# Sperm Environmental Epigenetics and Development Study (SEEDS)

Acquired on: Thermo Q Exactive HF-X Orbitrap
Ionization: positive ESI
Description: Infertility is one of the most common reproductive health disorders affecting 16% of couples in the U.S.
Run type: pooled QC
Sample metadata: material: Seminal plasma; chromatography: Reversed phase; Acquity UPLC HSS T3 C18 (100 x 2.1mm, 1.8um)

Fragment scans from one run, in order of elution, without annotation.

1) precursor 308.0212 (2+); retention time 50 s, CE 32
m/z              intensità [%]
=================================
57.6014          2
83.6559          2
84.0444          4
85.0285          9
90.0358          3
99.0105          3
101.0238         9
110.0719         5
121.0049         12
122.0126         30
129.0183         4
130.0106         4
131.0172         14
140.9865         9
144.0081         18
156.9965         5
158.0048         23
158.9971         4
166.0034         13
167.0103         29
175.0254         3
179.9999         21
189.0060         25
193.9977         15
203.0020         44
203.5039         6
212.0077         100
212.5095         15
230.9810         4
237.9694         3
248.9904         3

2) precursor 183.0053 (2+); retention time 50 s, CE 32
m/z              intensità [%]
=================================
69.0336          40
80.0024          21
83.0496          22
84.0446          9
84.0808          10
85.0287          20
89.0070          57
98.0121          24
99.0439          9
101.9974         26
102.0150         11
105.0341         10
111.0023         56
111.0448         22
111.0752         17
113.9979         17
115.0049         58
115.9946         12
123.0029         14
124.0103         66
125.0001         100
129.0552         20
130.9827         69
134.0051         92
136.9996         45
138.0079         23
140.9869         23
144.9986         19
146.0057         9
150.9982         40
158.9979         26
160.0025         34
165.0145         26
165.1013         11
169.0091         11
248.9926         16

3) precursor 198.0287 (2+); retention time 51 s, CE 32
m/z              intensità [%]
=================================
57.0339          35
60.0811          26
75.0443          18
84.0444          48
85.0286          86
95.0605          83
100.1121         72
110.0718         21
111.0435         30
115.0236         19
116.0126         32
122.0128         41
123.0204         32
124.0288         22
129.0559         23
130.0295         21
140.9862         76
143.0205         29
144.0268         52
152.0245         30
153.0321         22
154.1343         100
156.9821         25
158.0044         31
158.9953         75
160.0219         19
166.0214         24
170.9150         18
174.9923         36
175.0276         17
177.0087         26
180.0189         19
188.9261         18
189.0243         25
230.9818         43
248.9916         78

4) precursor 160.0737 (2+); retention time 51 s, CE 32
m/z              intensità [%]
=================================
55.0546          11
60.0811          48
83.0493          11
91.0542          3
101.0598         100
107.5523         5
110.0713         16
119.0494         3
130.5554         12
136.0756         8
147.0442         5
151.5618         3
156.0773         7

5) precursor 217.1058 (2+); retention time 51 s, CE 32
m/z              intensità [%]
=================================
55.0545          4
70.0652          9
72.0809          40
84.0445          100
84.0806          14
85.0285          5
102.0550         8
112.0879         7
116.0710         8
121.0692         4
129.1018         12
129.5820         4
130.0504         23
130.0867         7
139.5845         4
143.5798         7
147.1132         7
154.0618         3
158.0927         4
162.5871         16
163.0871         4
170.9153         9
175.1191         36
176.5852         5
181.0973         4
185.5908         10
199.0981         9
199.5881         10
204.1345         9
208.5938         6
217.1055         10
269.1212         3
286.1518         32
287.1424         5
304.1614         24
315.1640         12

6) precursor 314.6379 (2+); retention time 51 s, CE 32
m/z              intensità [%]
=================================
70.0288          19
74.0602          15
84.0445          45
88.0395          100
110.0713         85
120.0662         19
129.0658         8
129.1017         9
133.0609         51
136.0394         9
176.0816         11
184.5816         10
220.1193         9
221.1034         30
227.0664         12
239.1138         17
240.0976         10
244.0932         12
248.1186         14
248.6121         11
249.0989         33
257.1260         19
258.5952         8
267.1093         13
267.6010         39
276.1138         36
276.6156         14
288.6060         8
297.1193         19
297.6182         9
306.1259         20
314.6393         8
350.1448         23
367.1712         15
368.1572         23
496.2190         11

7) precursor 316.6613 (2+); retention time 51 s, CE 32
m/z              intensità [%]
=================================
84.0444          45
84.0808          79
101.0710         21
102.0546         17
110.0715         100
119.0494         5
122.0710         5
129.1023         11
130.0500         46
136.0759         89
137.0794         6
138.0663         9
139.5844         5
147.0767         60
167.0919         13
178.0616         10
186.1229         4
195.0874         33
212.9258         8
227.0671         5
243.6236         4
244.1187         5
285.6385         7
299.6357         12
300.1384         5
305.1729         5
306.1585         21
308.1487         50
308.6514         19
310.1386         16
316.6613         44
323.1841         12
358.1516         9
386.1464         4
469.2066         6
504.2269         8

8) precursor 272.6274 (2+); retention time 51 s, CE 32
m/z              intensità [%]
=================================
70.0288          51
70.0653          87
84.0448          16
84.0808          26
87.0557          17
88.0397          20
96.0445          32
98.0238          76
98.9847          21
99.0557          31
110.0714         94
112.0874         61
113.0713         47
116.0713         24
124.0397         14
141.0660         90
150.0186         25
158.0926         22
175.1194         100
202.0732         18
207.5907         28
221.5882         29
228.1136         24
234.5972         24
242.5932         27
243.1076         26
253.0949         18
255.1018         23
255.6030         25
264.1135         28
272.6297         15
290.1473         40
338.8264         14
370.1357         57
404.1893         16
484.1800         29

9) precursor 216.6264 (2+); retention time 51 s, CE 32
m/z              intensità [%]
=================================
55.0544          6
70.0653          11
72.0809          69
74.0602          14
84.0445          100
84.0809          18
85.0281          7
102.0550         11
106.0491         4
112.0868         7
116.0711         9
129.1021         20
129.5812         6
130.0503         23
130.0850         14
143.5784         7
147.1133         10
158.0923         6
162.5866         18
168.0676         4
170.9142         8
173.9840         4
175.1187         38
176.5840         7
185.5901         12
186.1235         5
198.9090         4
199.0983         12
199.5860         6
204.1335         12
208.5903         7
286.1499         32
287.1365         4
304.1613         26
315.1674         23
333.1739         5

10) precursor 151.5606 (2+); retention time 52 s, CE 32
m/z              intensità [%]
=================================
55.9348          3
56.9425          24
72.9373          42
74.9528          40
82.0530          13
86.9529          27
88.9322          14
88.9686          81
89.9397          7
90.9479          28
91.0545          6
95.0489          8
95.0608          6
100.9325         21
102.9477         11
104.9635         100
105.9647         4
106.9422         4
107.0494         7
107.5524         18
108.0545         3
110.0719         37
118.9429         41
119.0495         8
120.0569         10
121.0650         6
122.9745         8
123.0431         10
130.5554         25
131.0579         3
132.9582         36
133.0529         9
136.0505         4
136.9523         5
147.0443         18
156.0777         3

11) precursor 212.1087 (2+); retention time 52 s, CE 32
m/z              intensità [%]
=================================
70.0649          16
80.0492          10
84.0444          21
85.0285          24
109.0757         10
110.0715         76
112.0868         11
113.0074         6
121.0047         25
122.0124         56
122.5141         6
124.0872         70
130.0105         14
131.0180         29
140.9861         28
142.9994         8
144.0078         36
154.0604         14
156.0772         49
156.9991         13
158.0053         32
158.9957         11
166.0027         24
166.0977         46
167.0095         17
170.0923         37
179.9999         12
182.5848         11
189.1065         29
193.9981         9
194.0940         17
209.0929         6
212.1049         100
268.1396         10
286.1506         8
406.1844         6

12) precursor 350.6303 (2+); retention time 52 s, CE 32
m/z              intensità [%]
=================================
70.0290          15
75.0445          20
84.0446          51
84.0809          23
87.0557          12
88.0394          56
99.0558          16
101.0714         19
110.0717         100
124.0393         39
126.0558         27
129.1020         14
130.0507         20
138.0545         60
141.0654         14
144.0666         11
159.0771         39
168.0654         32
169.0612         14
186.0779         25
204.0875         46
253.0942         27
302.7993         11
324.6502         15
324.9010         15
342.1518         12
350.6291         10
367.5081         13
367.8446         10
394.1738         27
399.8460         17
405.5260         19
405.8551         12
429.1985         17
493.2405         11
629.2087         18

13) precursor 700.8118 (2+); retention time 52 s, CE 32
m/z              intensità [%]
=================================
110.0714         15
129.1026         4
130.0509         1
136.0869         1
147.0769         1
159.0766         5
187.0710         2
225.0994         1
253.0932         5
368.1220         1
407.1296         2
408.1357         2
409.1415         2
493.2453         8
493.7435         2
550.7565         1
553.2087         1
554.1909         1
584.2649         2
605.3362         2
607.7771         1
627.7895         2
643.2993         4
643.7977         1
668.2288         2
683.2896         1
691.8123         4
692.2998         8
692.7819         3
700.8132         100
716.3713         1
733.3962         5
734.4032         1
848.4238         5
849.4224         1
985.4849         2

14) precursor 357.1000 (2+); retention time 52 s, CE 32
m/z              intensità [%]
=================================
60.0446          14
84.0445          29
84.0812          11
98.9754          14
103.0392         11
110.0722         20
126.0552         45
138.0549         34
140.0018         11
152.0705         18
158.9971         29
168.0651         18
170.9966         42
185.0131         12
186.0757         10
200.0235         15
201.0069         18
202.5461         25
204.0868         35
211.5522         43
214.0731         12
219.0165         15
224.0211         10
232.0828         14
242.0326         10
261.0282         97
274.0912         36
279.0387         74
292.1028         84
293.1069         9
306.5771         11
339.0839         13
348.0947         49
348.5944         12
357.0988         100
362.0753         75

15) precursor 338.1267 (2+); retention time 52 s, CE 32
m/z              intensità [%]
=================================
60.0448          18
69.0699          6
84.0445          45
84.0808          48
86.0965          32
88.0394          11
102.0551         6
110.0716         100
116.0707         12
121.0284         27
122.0279         8
126.0551         16
129.1024         25
138.0548         78
144.0663         7
151.0387         6
166.0611         8
167.0338         18
167.0922         7
168.0658         35
170.0807         8
171.0765         10
179.0340         7
186.0763         18
195.0869         11
197.0453         15
200.0382         9
204.0868         44
217.0642         59
222.0974         13
225.0971         7
251.1495         12
274.0916         17
363.8415         7
366.1392         10
389.9272         6

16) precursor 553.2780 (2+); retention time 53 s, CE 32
m/z              intensità [%]
=================================
84.0445          8
84.0808          21
101.0711         5
102.0550         5
129.1024         52
130.0501         11
130.1058         2
140.0704         8
147.0766         15
168.0678         5
170.0447         3
185.0925         5
186.1236         9
199.0717         3
200.1033         4
203.1028         24
217.0818         5
231.0977         18
234.1085         14
240.1348         12
258.1459         2
360.1401         3
373.7097         2
419.2246         6
429.2289         3
438.2331         6
438.7331         2
480.2394         2
544.2731         4
544.7711         4
547.2811         2
553.2792         100
559.2708         3
618.3240         6
746.4225         3
875.4595         2

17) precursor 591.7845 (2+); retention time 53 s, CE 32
m/z              intensità [%]
=================================
84.0446          6
84.0809          3
87.0552          3
88.0396          5
101.0715         3
110.0717         14
115.0504         3
129.0664         2
129.1025         5
132.0770         4
133.0612         10
181.0615         2
195.0884         2
197.1042         2
209.0569         2
218.1506         3
221.1049         2
226.0829         4
227.0639         3
243.1069         3
244.0930         6
249.0999         2
404.2144         3
431.2733         7
525.7538         3
534.2717         5
534.7718         2
547.2623         4
568.3329         8
582.7841         4
583.2725         8
583.7700         4
591.7858         100
696.3798         2
939.4800         2
940.4623         2

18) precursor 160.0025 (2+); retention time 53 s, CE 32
m/z              intensità [%]
=================================
55.0547          12
60.0811          46
83.0488          10
101.0599         100
110.0719         2

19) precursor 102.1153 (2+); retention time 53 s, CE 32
m/z              intensità [%]
=================================
56.0498          21
57.0340          5
57.0580          6
58.0655          10
60.0447          100
60.0811          2
71.0732          27
71.5749          2
71.9520          2
72.0810          13
74.0606          3
84.0160          4
84.0445          8
84.0809          7
84.9598          24
85.0285          28
85.0647          3
85.0888          14
87.0680          11
112.1120         11
129.1381         2

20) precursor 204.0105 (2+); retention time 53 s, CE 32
m/z              intensità [%]
=================================
60.0446          4
84.0445          27
84.0811          2
96.0447          7
97.0288          3
98.0601          7
109.0287         3
112.1124         4
116.0703         2
126.0551         100
127.0392         3
129.1388         9
138.0550         86
144.0655         41
168.0658         15
186.0760         15

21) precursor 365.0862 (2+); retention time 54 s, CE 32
m/z              intensità [%]
=================================
60.0448          8
74.0601          20
84.0445          27
87.0556          16
88.0396          20
102.0549         9
110.0718         23
120.0657         22
121.0286         24
126.0550         21
138.0548         26
167.0337         26
168.0657         14
173.9854         14
174.9656         12
179.0339         9
197.0438         19
198.9683         32
204.0860         14
210.9694         10
215.9953         23
216.9816         9
232.0817         8
235.0888         8
239.9954         12
253.0941         10
274.0922         56
276.0139         8
277.0007         100
278.0027         9
292.1035         34
295.0105         11
318.0275         14
339.1138         9
347.6220         8
378.0460         24

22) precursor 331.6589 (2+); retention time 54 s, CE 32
m/z              intensità [%]
=================================
56.0497          20
70.0651          14
74.0602          100
84.0445          75
101.0713         17
102.0550         23
112.0883         12
115.0871         8
129.1030         7
130.0506         18
140.0700         27
147.0771         21
167.0823         8
168.0652         20
175.1189         11
185.0920         23
187.0728         7
203.1030         67
213.0881         9
231.0984         32
238.1191         8
269.1252         15
286.1517         22
292.1277         14
303.1774         20
304.1606         21
314.0767         9
322.6561         7
331.6581         15
414.2085         8
415.1935         14
432.2205         90
433.2163         22
543.2566         7
561.2630         37
562.2615         7

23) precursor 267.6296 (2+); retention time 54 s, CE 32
m/z              intensità [%]
=================================
56.0498          2
74.0602          11
84.0445          18
102.0550         3
110.0714         64
112.0878         3
129.1022         2
140.0715         2
156.0773         50
157.0796         3
158.0939         3
166.0614         9
175.1189         8
176.0820         28
177.0850         2
203.1012         5
204.0753         8
221.1036         64
221.1531         3
222.1051         6
231.0950         3
232.2038         2
249.0985         100
250.1013         12
304.1615         10
433.2032         6

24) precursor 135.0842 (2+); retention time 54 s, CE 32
m/z              intensità [%]
=================================
83.0605          3
86.0965          33
87.0999          5
91.0544          2
93.0450          2
95.0602          5
107.0852         2
110.0715         100
111.0751         5
156.0770         40
157.0802         4

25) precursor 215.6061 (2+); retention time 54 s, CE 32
m/z              intensità [%]
=================================
53.3889          44
58.4968          41
70.0653          59
112.0868         48
159.6703         41
180.1014         100

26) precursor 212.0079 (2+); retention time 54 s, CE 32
m/z              intensità [%]
=================================
70.0657          3
84.0446          4
85.0282          8
101.0232         2
108.0147         3
109.0757         7
110.0712         4
121.0043         6
122.0129         14
124.0871         56
125.0710         16
130.0109         3
131.0182         9
139.8105         2
140.9863         6
142.9997         2
144.0074         8
153.0663         7
156.9973         3
158.0049         10
158.9966         4
166.0016         5
166.0502         2
166.0976         40
167.0099         4
170.0926         36
179.9996         5
193.9999         3
194.0914         10
195.0363         5
195.0767         100
217.1654         2
248.9947         2
269.8485         2

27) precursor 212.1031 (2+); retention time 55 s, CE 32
m/z              intensità [%]
=================================
70.0655          2
85.0288          3
109.0757         3
110.0720         2
122.0130         3
124.0873         23
125.0712         16
131.0185         3
144.0085         3
153.0659         8
158.0061         3
166.0979         16
170.0929         14
194.0918         5
195.0416         2
195.0767         100
196.0628         2
212.1010         24

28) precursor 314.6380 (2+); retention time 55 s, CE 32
m/z              intensità [%]
=================================
84.0446          5
84.0809          13
129.1025         100
139.0867         3
187.1082         2
195.1130         4
204.1345         4
214.1195         3
222.1238         11
223.1075         9
240.1346         37
258.1451         2

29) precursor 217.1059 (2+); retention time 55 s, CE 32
m/z              intensità [%]
=================================
60.0557          2
70.0651          9
72.0809          26
84.0445          100
84.0808          4
102.0548         8
106.0501         4
116.0705         8
125.0709         5
126.0546         3
130.0500         8
139.0950         3
143.5793         5
144.1025         3
154.0612         4
154.0866         8
158.0894         3
170.9141         20
171.0769         8
172.0052         3
175.1197         25
181.1040         5
188.9243         16
195.0774         4
198.9097         7
198.9818         4
199.0973         15
199.5962         4
200.0896         4
202.9631         3
227.1046         4
269.1259         3
286.1510         39
287.1493         5
304.1629         20
341.5167         3

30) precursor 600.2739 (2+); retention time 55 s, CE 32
m/z              intensità [%]
=================================
84.0808          3
87.0555          4
88.0392          2
110.0715         19
112.0869         2
115.0866         2
129.1021         3
141.0663         3
159.0766         12
175.1196         2
187.0714         5
225.0981         2
253.0930         5
328.6555         2
392.7066         9
393.2139         2
404.2282         4
450.2225         2
507.2468         3
519.2546         4
527.2228         2
527.7253         2
532.3212         6
536.2271         9
536.7318         3
542.7612         5
543.2610         3
553.2061         2
591.2712         8
591.7651         10
592.2581         3
600.2750         100
647.3464         7
656.3137         2
668.2339         2
784.4081         4

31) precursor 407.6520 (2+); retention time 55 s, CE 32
m/z              intensità [%]
=================================
70.0291          5
84.0444          11
87.0555          8
88.0394          34
96.0444          3
98.0240          3
99.0554          8
102.0555         3
110.0715         44
114.0547         5
130.0502         7
141.0660         20
142.0505         4
147.0770         6
156.0772         3
159.0766         100
160.0801         4
169.0617         3
187.0714         32
225.0992         4
235.0825         5
236.0685         3
253.0934         19
262.1033         4
333.0890         3
349.1269         6
350.1212         8
367.1356         6
368.1239         5
399.1609         10
407.6510         3
482.1652         5
514.1906         7
611.2067         5
628.2323         19
629.2368         5

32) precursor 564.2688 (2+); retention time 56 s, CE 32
m/z              intensità [%]
=================================
84.0444          4
84.0809          4
101.0710         2
102.0549         4
110.0717         5
118.0866         1
129.1022         11
130.0500         4
140.0705         5
147.0765         4
168.0652         3
185.0915         2
203.1030         12
217.0839         1
231.0971         7
234.1113         1
240.1349         3
256.0899         3
424.2316         2
440.2224         2
441.2090         2
449.2247         4
449.7283         2
504.7376         2
535.2900         2
555.2647         2
555.7537         4
564.2695         100
569.2695         2
640.3066         8
664.3452         2
751.3587         1
768.3956         5
769.3878         3
880.4139         1
897.4357         5

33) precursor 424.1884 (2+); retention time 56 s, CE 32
m/z              intensità [%]
=================================
84.0445          15
84.0809          33
102.0552         9
110.0715         72
122.0718         3
129.1024         30
130.0506         4
148.0609         8
167.0932         11
178.0612         6
195.0874         21
221.1025         2
230.6249         8
259.1315         3
266.1616         3
272.6163         3
276.1554         9
288.1453         3
295.1472         3
304.1509         11
314.1346         6
323.1808         4
332.1404         3
350.1488         7
350.6620         27
351.1601         8
359.6671         9
360.1529         2
378.1411         14
415.1834         13
415.6814         6
424.1886         100
435.1644         8
470.2378         5
544.2236         6
572.2158         3

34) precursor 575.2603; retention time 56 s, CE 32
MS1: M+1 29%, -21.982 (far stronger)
m/z              intensità [%]
=================================
197.2266         9
302.8058         11
502.9438         8
575.2612         100

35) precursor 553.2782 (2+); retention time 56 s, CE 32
m/z              intensità [%]
=================================
84.0443          5
84.0808          15
101.0710         3
102.0553         4
129.1024         42
130.0499         8
140.0705         7
147.0766         12
168.0666         4
170.0448         2
185.0929         4
186.1229         8
199.0719         3
200.1028         2
203.1026         18
216.0995         2
217.0825         3
231.0978         13
234.1087         12
240.1344         10
258.1460         2
360.1404         3
362.2064         2
419.2255         6
429.2258         2
438.2317         5
438.7406         2
480.2435         3
544.2707         3
544.7690         5
547.2778         3
553.2793         100
559.2741         2
618.3271         5
746.4165         3
872.4469         2

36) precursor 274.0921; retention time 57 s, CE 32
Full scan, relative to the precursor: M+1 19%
m/z              intensità [%]
=================================
60.0447          15
84.0445          6
95.0491          5
96.0446          6
98.0604          6
103.0388         10
110.0599         8
112.0393         5
120.0441         8
121.0286         100
122.0600         8
123.0443         9
125.0234         6
126.0554         6
130.0495         5
136.0399         7
138.0547         11
150.0552         17
151.0394         24
154.0500         11
160.0349         11
166.0503         15
167.0340         68
168.0658         7
172.0605         15
178.0502         14
179.0340         23
182.0477         6
184.0610         8
196.0607         20
197.0448         50
214.0712         16
215.0548         12
232.0815         14
256.0793         9
257.0511         22

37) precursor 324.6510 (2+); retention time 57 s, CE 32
m/z              intensità [%]
=================================
70.0292          19
70.0653          22
74.0604          20
84.0444          53
87.0554          98
88.0396          34
97.0289          15
102.0556         19
110.0715         29
112.0529         33
112.0874         16
116.0713         24
129.0659         23
143.0811         21
158.0934         26
171.0759         33
175.1190         78
188.1041         40
213.0879         22
263.6187         15
268.6105         21
269.1209         15
272.6191         31
285.6096         28
286.1593         27
293.1347         75
293.6340         21
304.1612         100
307.1307         21
307.6262         32
315.6457         48
316.1414         54
415.1932         31
433.2056         61
534.2523         18
544.2348         28

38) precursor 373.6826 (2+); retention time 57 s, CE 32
m/z              intensità [%]
=================================
70.0287          5
84.0444          13
84.0809          26
85.0841          6
87.0552          6
88.0393          12
101.0708         7
110.0715         16
129.1023         100
130.0502         16
130.1059         50
136.0759         34
139.0865         4
147.0766         28
178.0617         5
184.1072         4
195.0861         16
196.1111         5
209.0921         7
222.1239         5
223.1275         13
224.1133         3
226.1185         5
240.1344         21
241.1370         47
298.1568         6
310.1422         9
321.6528         6
333.1629         4
356.1667         6
356.6586         3
358.1513         4
365.1711         9
373.6826         36
437.2283         6
504.2156         6

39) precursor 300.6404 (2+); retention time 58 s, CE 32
m/z              intensità [%]
=================================
70.0289          9
70.0647          13
72.0805          10
73.0466          7
84.0440          17
84.0809          26
87.0548          9
88.0396          35
99.0550          13
110.0717         35
118.0857         6
124.0394         26
129.1016         9
141.0645         7
155.0123         6
158.9957         5
159.0748         9
162.0506         7
169.0576         5
184.0740         54
210.5840         6
238.0485         6
258.1466         8
266.0187         15
267.0166         12
268.0039         7
274.3789         18
282.0501         100
283.0487         67
284.0339         43
285.0266         21
286.0207         8
299.0623         6
303.0594         22
327.1448         8
333.1549         6

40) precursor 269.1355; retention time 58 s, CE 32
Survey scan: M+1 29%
m/z              intensità [%]
=================================
110.0715         3
152.0569         100
156.0774         4
